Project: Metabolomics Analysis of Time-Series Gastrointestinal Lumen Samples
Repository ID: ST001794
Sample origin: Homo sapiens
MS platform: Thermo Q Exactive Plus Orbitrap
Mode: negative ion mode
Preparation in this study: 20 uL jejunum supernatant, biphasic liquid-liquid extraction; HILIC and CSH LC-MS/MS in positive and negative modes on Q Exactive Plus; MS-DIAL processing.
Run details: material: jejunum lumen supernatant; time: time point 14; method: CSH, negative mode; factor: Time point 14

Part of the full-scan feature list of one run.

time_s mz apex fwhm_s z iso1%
360 661.5034 2.0e6 6 1 43
360 463.3267 1.4e6 8 1 32
360 586.4955 1.3e7 5 1 39
361 141.0153 8.6e6 8 - -
362 610.5397 2.2e7 4 1 41
362 596.5243 7.4e6 4 1 41
362 550.5185 2.3e6 4 1 36
362 212.0167 1.5e6 11 - -
369 141.0153 8.3e6 7 - -
371 212.1329 1.2e6 9 - -
372 212.0191 1.4e6 8 - -
373 212.0147 1.2e6 3 - -
374 141.0153 8.4e6 3 - -
377 141.0153 9.0e6 7 - -
378 718.5378 7.5e6 4 1 45
382 546.5437 2.6e6 4 1 43
386 651.5190 4.8e6 8 1 45
386 627.4745 2.8e6 7 1 42
389 491.3577 1.7e6 6 - -
390 377.2715 3.1e6 6 - -
390 212.1275 1.2e6 7 - -
391 126.9996 1.2e6 11 - -
391 677.5342 9.8e7 4 1 45
391 663.5189 2.1e7 4 1 40
391 653.4901 1.1e7 6 1 44
391 505.3735 5.4e6 6 1 36
391 463.3266 2.8e6 6 1 30
391 279.2318 1.4e6 6 1 22
391 660.5191 1.3e6 4 1 45
391 141.0153 1.1e7 15 - -
391 358.1500 1.1e6 6 - -
392 212.0172 1.6e6 15 - -
394 212.1334 1.2e6 5 - -
399 141.0154 1.0e7 5 - -
401 423.4196 1.2e6 5 1 33
403 126.9997 1.1e6 4 - -
408 212.1283 1.4e6 5 - -
410 126.9997 1.2e6 4 - -
411 141.0153 1.0e7 4 - -
411 529.4609 5.7e7 4 1 38
412 565.4377 3.4e6 4 1 46
412 212.0200 1.3e6 4 - -
415 127.0000 1.3e6 3 - -
417 126.9996 1.2e6 3 - -
418 629.4901 4.8e6 3 1 42
418 212.0200 1.2e6 4 - -
418 658.5659 1.6e6 4 1 46
419 653.5345 2.0e7 4 1 44
419 639.5189 4.0e6 4 1 44
419 212.1307 1.6e6 5 - -
421 212.1281 1.4e6 3 - -
421 141.0153 1.4e7 14 - -
421 126.9996 1.5e6 9 - -
423 212.1323 1.5e6 2 - -
423 662.5349 2.9e6 4 1 42
424 679.5499 2.1e8 5 1 46
424 169.8873 2.2e6 5 - -
424 665.5347 3.0e7 6 1 41
424 655.5059 1.5e7 6 1 39
424 505.3736 7.2e6 8 1 31
424 281.2475 5.3e6 6 1 18
424 463.3266 3.5e6 8 1 30
424 723.5577 1.4e6 6 1 55
424 358.1500 1.4e6 9 - -
425 212.0162 1.6e6 15 - -
425 377.2715 3.4e6 11 1 25
425 491.3578 1.4e6 12 - -
427 141.0154 1.1e7 5 - -
429 212.0200 1.2e6 2 - -
429 527.4454 2.0e6 4 1 39
431 126.9997 1.4e6 4 - -
433 141.0154 1.1e7 3 - -
433 212.1291 1.4e6 6 1 11
434 212.0202 1.2e6 4 - -
437 141.0154 1.2e7 4 - -
437 126.9997 1.4e6 5 - -
438 126.9997 1.4e6 1 - -
441 126.9997 1.6e6 4 - -
441 212.1328 1.1e6 1 - -
444 141.0154 1.3e7 4 - -
445 126.9997 1.5e6 5 - -
448 141.0154 1.3e7 5 - -
448 126.9997 1.6e6 2 - -
451 126.9997 1.4e6 2 - -
452 126.9997 1.7e6 4 - -
455 212.0177 1.5e6 13 1 10
457 126.9997 1.7e6 8 - -
458 681.5660 6.8e6 4 1 48
458 657.5216 3.1e6 4 - -
458 667.5505 1.4e6 4 1 52
460 707.5817 1.8e6 4 1 46
460 658.5251 1.3e6 4 - -
465 141.0154 1.5e7 12 - -
466 212.0165 1.5e6 15 1 10
467 212.1289 1.5e6 7 - -
468 141.0154 1.6e7 3 - -
471 212.0201 1.2e6 4 - -
472 141.0154 1.6e7 2 - -
473 141.0154 1.6e7 3 - -
476 212.1331 1.1e6 7 - -
476 141.0154 1.6e7 2 - -
477 126.9997 2.0e6 9 - -
481 141.0154 1.6e7 4 - -
483 212.0144 1.2e6 10 - -
484 126.9997 2.1e6 6 - -
485 141.0154 1.8e7 4 - -
487 141.0154 1.8e7 2 - -
490 141.0154 1.8e7 4 - -
492 683.5816 2.8e6 4 1 55
492 126.9997 2.4e6 9 - -
492 659.5373 1.3e6 5 1 39
493 212.1308 1.6e6 24 1 10
497 141.0154 1.8e7 5 - -
498 126.9997 2.3e6 4 - -
499 212.0182 1.5e6 17 1 11
503 212.1284 1.2e6 2 - -
504 212.1330 1.3e6 2 - -
506 212.0200 1.2e6 2 1 11
509 141.0154 2.1e7 3 - -
511 141.0154 2.1e7 4 - -
511 212.1302 1.5e6 12 1 10
515 212.0189 1.4e6 5 1 10
516 126.9997 2.8e6 17 - -
518 141.0154 2.1e7 6 - -
521 141.0154 2.1e7 2 - -
523 141.0154 2.1e7 2 - -
524 126.9998 2.7e6 2 - -
526 212.0162 1.5e6 18 - -
526 141.0154 2.1e7 3 - -
527 212.1332 1.2e6 2 - -
530 212.1295 1.5e6 16 - -
530 126.9997 2.9e6 10 - -
531 141.0154 2.3e7 5 - -
533 126.9998 2.7e6 2 - -
534 212.0146 1.2e6 3 - -
536 141.0154 2.3e7 4 - -
538 212.1285 1.5e6 3 - -
538 141.0154 2.3e7 3 - -
539 212.0183 1.5e6 15 - -
544 212.1311 1.5e6 9 1 10
547 141.0154 2.4e7 6 - -
547 126.9997 3.2e6 14 - -
547 212.0147 1.2e6 4 - -
555 126.9997 3.3e6 7 - -
557 212.0833 2.5e6 8 1 8
557 212.1275 1.3e6 5 - -
561 141.0154 2.4e7 3 - -
561 212.1325 1.3e6 2 - -
562 212.1284 1.3e6 2 1 11
566 141.0154 2.7e7 2 - -
567 141.0154 2.6e7 2 - -
568 212.1328 1.3e6 7 - -
571 141.0154 2.6e7 3 - -
573 126.9997 3.4e6 4 - -
573 212.1331 1.3e6 2 - -
576 141.0154 2.5e7 2 - -
582 212.0174 1.5e6 35 - -
582 141.0154 2.9e7 7 - -
583 126.9997 3.7e6 11 - -
588 141.0154 2.7e7 6 - -
589 212.1326 1.4e6 4 - -
594 212.1295 1.5e6 7 1 10
596 126.9997 3.9e6 14 - -
599 141.0154 2.9e7 11 - -
601 212.0204 1.1e6 3 - -
605 141.0154 2.9e7 6 - -
609 141.0154 2.9e7 2 - -
611 212.1318 1.5e6 2 1 12
612 212.0172 1.5e6 31 - -
613 141.0154 3.1e7 5 - -
613 126.9997 4.0e6 8 - -
614 212.1289 1.5e6 2 - -
620 141.0154 3.3e7 6 - -
622 212.1325 1.3e6 3 - -
622 126.9998 3.8e6 3 1 5
623 141.0154 3.2e7 5 - -
623 126.9997 4.1e6 7 1 5
633 158.9740 2.7e6 156 - -
634 141.0154 3.5e7 11 - -
634 126.9997 4.2e6 7 - -
636 212.1328 1.5e6 10 - -
639 126.9997 4.0e6 5 - -
639 299.0052 1.3e6 196 - -
641 141.0154 3.3e7 7 - -
644 141.0154 3.3e7 3 - -
649 141.0154 3.5e7 7 - -
654 126.9997 4.6e6 3 - -
654 212.1330 1.2e6 6 - -
655 491.3580 1.4e6 22 - -
655 367.2428 2.2e6 19 1 24
655 378.2749 1.7e6 7 - -
656 506.3761 2.3e6 8 - -
656 464.3290 1.2e6 8 - -
656 212.0144 1.2e6 3 - -
657 141.0154 4.0e7 6 - -
657 217.0018 5.4e6 274 - -
657 212.0186 1.5e6 9 - -
657 234.9747 1.2e6 237 1 6
661 158.9740 2.8e6 71 - -
662 126.9997 4.5e6 9 - -
664 212.0145 1.2e6 8 - -
665 212.1313 1.5e6 12 - -
666 141.0154 3.8e7 4 - -
671 212.0153 1.5e6 6 - -
671 212.1280 1.3e6 4 1 12
674 141.0154 3.6e7 6 - -
675 212.0201 1.1e6 6 - -
677 126.9997 4.6e6 18 - -
681 212.0152 1.3e6 4 - -
683 212.0174 1.5e6 6 - -
686 126.9997 4.8e6 12 - -
686 212.1335 1.2e6 2 - -
688 141.0154 3.9e7 14 - -
694 212.1312 1.5e6 5 1 11
696 212.1277 1.2e6 4 - -
697 141.0154 4.0e7 12 - -
697 212.0148 1.3e6 7 - -
698 373.0093 2.0e6 102 - -
698 387.0251 2.3e6 88 - -
704 212.0146 1.3e6 4 - -
705 505.3738 8.5e6 24 - -
705 377.2716 7.6e6 7 - -
705 142.0187 2.2e6 145 1 19
705 291.0066 2.1e6 115 - -
705 419.3186 1.2e6 28 1 29
705 391.2874 3.5e7 32 1 25
705 463.3268 5.1e6 12 1 34
705 126.9997 4.8e6 7 - -
705 358.1501 1.6e6 10 1 19
706 212.1331 1.2e6 6 - -
708 141.0154 4.6e7 11 - -
709 184.0422 1.5e6 24 - -
709 244.0637 1.8e6 38 - -
709 212.1306 1.6e6 22 - -
709 212.0200 1.3e6 3 - -
710 126.9997 4.0e6 17 - -
711 506.3760 3.1e6 22 - -
711 491.3580 1.6e6 14 1 34
712 212.0153 1.5e6 6 - -
715 141.0154 3.4e7 3 - -
718 141.0154 3.4e7 4 - -
722 141.0154 3.1e7 10 - -
724 212.0187 1.5e6 9 1 11
726 212.1278 1.3e6 3 - -
726 212.0147 1.2e6 2 - -
727 393.2822 2.2e6 47 - -
728 126.9997 2.2e6 3 - -
731 126.9997 1.8e6 6 - -
731 212.0182 1.4e6 2 - -
732 141.0154 2.8e7 5 - -
733 212.1287 1.4e6 4 1 10
734 367.2428 3.3e6 42 - -
734 283.2633 2.8e6 57 1 22
734 369.2394 1.4e6 32 - -
736 212.0163 1.4e6 10 - -
737 141.0154 2.7e7 6 - -
740 126.9997 1.5e6 6 - -
740 212.0187 1.4e6 5 - -
741 212.1319 1.4e6 12 1 11
743 212.0150 1.3e6 2 - -
745 212.0193 1.2e6 4 - -
746 126.9997 1.4e6 4 - -
747 126.9997 1.5e6 5 - -
749 212.0164 1.4e6 11 - -
750 212.1284 1.2e6 6 - -
751 433.3341 7.5e6 30 1 27
751 255.2321 3.3e6 57 - -
751 143.1062 1.8e6 43 - -
751 293.1750 1.5e6 42 1 21
754 141.0154 2.6e7 16 - -
754 126.9997 1.7e6 7 - -
760 288.0298 2.9e6 21 1 14
761 197.0474 3.0e6 33 1 5
761 287.9934 3.4e6 6 1 16
761 212.0184 1.3e6 7 1 10
762 141.0153 1.5e8 1 1 5
762 373.0093 1.6e7 2 1 9
762 126.9997 1.4e7 2 1 4
762 455.0124 1.2e7 2 1 13
762 537.0152 1.0e7 2 1 16
762 358.9939 4.7e6 2 1 9
762 522.9995 4.4e6 2 1 10
762 440.9966 4.1e6 2 - -
762 235.9726 4.0e6 7 - -
762 209.0033 3.8e6 2 - -
762 605.0028 3.4e6 2 - -
762 687.0059 3.0e6 1 - -
762 276.9908 2.1e6 2 - -
762 166.0315 1.8e6 4 - -
762 508.9842 1.3e6 2 - -
763 305.0221 4.4e7 2 1 10
763 387.0250 4.1e7 2 1 12
763 223.0189 2.4e7 2 1 7
763 469.0278 2.3e7 2 1 12
763 551.0309 1.6e7 2 1 14
763 291.0066 1.1e7 2 1 8
763 633.0340 9.2e6 2 1 17
763 619.0184 6.6e6 2 - -
763 715.0373 5.0e6 2 - -
763 701.0219 5.0e6 2 - -
763 217.0019 3.6e6 3 1 8
763 244.0637 3.4e6 4 1 13
763 184.0422 2.5e6 4 - -
763 797.0405 2.4e6 2 - -
763 783.0242 2.4e6 2 - -
763 358.1502 2.2e6 4 1 15
763 299.0052 1.5e6 2 - -
763 212.1322 1.4e6 3 - -
763 345.0144 2.4e6 2 - -
763 427.0172 2.0e6 2 - -
763 234.9748 1.7e6 2 - -
763 509.0201 1.4e6 2 - -
763 413.0020 1.3e6 2 - -
764 158.9740 1.5e7 7 1 3
764 159.9742 1.9e6 7 1 12
765 212.1278 1.2e6 3 - -
766 212.1306 1.3e6 3 1 12
769 212.0167 1.3e6 2 - -
